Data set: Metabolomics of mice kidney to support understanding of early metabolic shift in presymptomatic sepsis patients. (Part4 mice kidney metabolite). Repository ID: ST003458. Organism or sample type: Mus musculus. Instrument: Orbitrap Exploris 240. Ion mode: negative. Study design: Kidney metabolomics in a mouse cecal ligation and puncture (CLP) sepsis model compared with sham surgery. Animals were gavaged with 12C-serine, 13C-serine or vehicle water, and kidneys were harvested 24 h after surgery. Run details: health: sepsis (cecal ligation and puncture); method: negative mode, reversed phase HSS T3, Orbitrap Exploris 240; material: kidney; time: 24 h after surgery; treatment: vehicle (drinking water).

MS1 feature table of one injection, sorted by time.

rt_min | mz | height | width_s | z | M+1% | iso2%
5.91 | 126.881 | 1.6e5 | 18 | - | - | -
5.91 | 459.171 | 1.2e5 | 3 | - | - | -
5.91 | 279.084 | 1.2e5 | 3 | - | - | -
5.91 | 331.178 | 7.6e4 | 3 | - | - | -
5.91 | 408.177 | 7.5e4 | 3 | - | - | -
5.91 | 391.198 | 6.9e4 | 3 | - | - | -
5.91 | 430.181 | 6.7e4 | 3 | - | - | -
5.92 | 225.897 | 5.3e5 | 15 | - | - | -
5.92 | 215.868 | 2.8e5 | 6 | - | - | -
5.92 | 125.873 | 2.5e5 | 6 | - | - | -
5.92 | 227.894 | 1.9e5 | 15 | - | - | -
5.92 | 137.899 | 1.9e5 | 7 | - | - | -
5.92 | 217.866 | 1.6e5 | 7 | - | - | -
5.92 | 326.830 | 9.0e4 | 10 | - | - | -
5.92 | 564.279 | 7.7e4 | 3 | - | - | -
5.92 | 318.109 | 7.2e4 | 3 | - | - | -
5.92 | 238.858 | 7.1e4 | 7 | - | - | -
5.92 | 381.155 | 6.9e4 | 3 | - | - | -
5.93 | 135.902 | 5.3e5 | 19 | - | - | -
5.93 | 93.035 | 2.6e5 | 3 | - | - | -
5.93 | 127.870 | 1.8e5 | 6 | - | - | -
5.93 | 229.874 | 1.7e5 | 7 | - | - | -
5.93 | 497.237 | 1.4e5 | 3 | - | - | -
5.93 | 211.918 | 1.4e5 | 12 | - | - | -
5.93 | 205.840 | 7.5e4 | 5 | - | - | -
5.93 | 167.928 | 7.1e4 | 19 | - | - | -
5.93 | 221.842 | 6.7e4 | 5 | - | - | -
5.94 | 302.136 | 1.9e5 | 3 | - | - | -
5.94 | 343.130 | 1.4e5 | 3 | - | - | -
5.94 | 239.903 | 1.2e5 | 21 | - | - | -
5.94 | 284.125 | 1.1e5 | 3 | - | - | -
5.94 | 358.198 | 9.8e4 | 5 | - | - | -
5.94 | 200.093 | 9.5e4 | 6 | - | - | -
5.94 | 711.284 | 9.1e4 | 3 | - | - | -
5.94 | 345.178 | 9.1e4 | 5 | - | - | -
5.94 | 533.346 | 8.1e4 | 2 | - | - | -
5.96 | 459.319 | 5.3e5 | 3 | - | - | -
5.96 | 354.020 | 5.1e5 | 3 | - | - | -
5.96 | 558.236 | 3.1e5 | 3 | - | - | -
5.96 | 356.017 | 2.9e5 | 3 | - | - | -
5.96 | 329.081 | 1.9e5 | 3 | - | - | -
5.96 | 355.028 | 1.9e5 | 3 | - | - | -
5.96 | 311.107 | 1.6e5 | 4 | - | - | -
5.96 | 319.052 | 1.5e5 | 3 | 1 | 12 | 31
5.96 | 357.025 | 1.3e5 | 3 | - | - | -
5.96 | 276.102 | 1.1e5 | 3 | - | - | -
5.96 | 386.204 | 1.1e5 | 3 | - | - | -
5.96 | 297.143 | 1.0e5 | 3 | - | - | -
5.96 | 343.148 | 1.0e5 | 3 | - | - | -
5.96 | 328.073 | 9.0e4 | 3 | - | - | -
5.96 | 370.084 | 8.3e4 | 3 | - | - | -
5.96 | 246.080 | 6.9e4 | 2 | - | - | -
5.96 | 442.066 | 6.9e4 | 3 | - | - | -
5.96 | 387.056 | 6.7e4 | 3 | - | - | -
5.97 | 664.347 | 1.9e5 | 3 | 2 | 65 | -
5.97 | 286.177 | 1.7e5 | 3 | - | - | -
5.97 | 248.079 | 9.4e4 | 3 | - | - | -
5.97 | 421.209 | 8.6e4 | 3 | - | - | -
5.97 | 294.084 | 8.5e4 | 3 | - | - | -
5.97 | 322.154 | 7.2e4 | 3 | - | - | -
5.98 | 678.278 | 2.1e5 | 3 | - | - | -
5.98 | 700.364 | 1.7e5 | 3 | - | - | -
5.98 | 865.383 | 1.6e5 | 3 | 1 | 40 | 41
5.98 | 314.136 | 1.3e5 | 3 | - | - | -
5.98 | 835.432 | 1.1e5 | 3 | 1 | 42 | -
5.98 | 217.072 | 1.0e5 | 3 | - | - | -
5.98 | 707.841 | 8.5e4 | 3 | 2 | 64 | -
5.98 | 422.193 | 8.5e4 | 3 | - | - | -
5.99 | 241.119 | 2.6e5 | 3 | - | - | -
5.99 | 373.123 | 2.3e5 | 3 | - | - | -
5.99 | 358.047 | 1.6e5 | 3 | - | - | -
5.99 | 189.077 | 1.3e5 | 3 | - | - | -
5.99 | 313.049 | 1.1e5 | 3 | - | - | -
5.99 | 348.018 | 1.0e5 | 3 | - | - | -
5.99 | 281.112 | 8.8e4 | 3 | - | - | -
5.99 | 231.992 | 8.6e4 | 3 | - | - | -
5.99 | 278.070 | 8.1e4 | 3 | - | - | -
5.99 | 401.240 | 7.0e4 | 3 | - | - | -
6.00 | 186.077 | 5.0e5 | 3 | - | - | -
6.00 | 868.413 | 2.9e5 | 3 | 2 | 97 | -
6.00 | 143.071 | 2.5e5 | 3 | - | - | -
6.00 | 275.949 | 2.3e5 | 3 | - | - | -
6.00 | 285.978 | 9.8e4 | 3 | - | - | -
6.00 | 444.196 | 9.7e4 | 3 | - | - | -
6.00 | 277.946 | 8.5e4 | 3 | - | - | -
6.00 | 74.025 | 8.3e4 | 3 | - | - | -
6.00 | 408.178 | 7.6e4 | 5 | 1 | 42 | -
6.01 | 216.088 | 1.4e5 | 3 | - | - | -
6.01 | 117.056 | 6.8e4 | 4 | - | - | -
6.02 | 359.107 | 3.2e5 | 3 | - | - | -
6.02 | 130.087 | 2.3e5 | 3 | - | - | -
6.02 | 129.936 | 2.1e5 | 17 | - | - | -
6.02 | 227.997 | 1.5e5 | 3 | - | - | -
6.02 | 231.087 | 1.3e5 | 9 | 1 | 15 | -
6.02 | 344.031 | 1.3e5 | 3 | - | - | -
6.02 | 267.096 | 1.2e5 | 3 | - | - | -
6.02 | 345.039 | 1.1e5 | 3 | - | - | -
6.02 | 843.422 | 1.0e5 | 3 | - | - | -
6.02 | 530.247 | 8.2e4 | 3 | - | - | -
6.02 | 210.077 | 7.9e4 | 3 | - | - | -
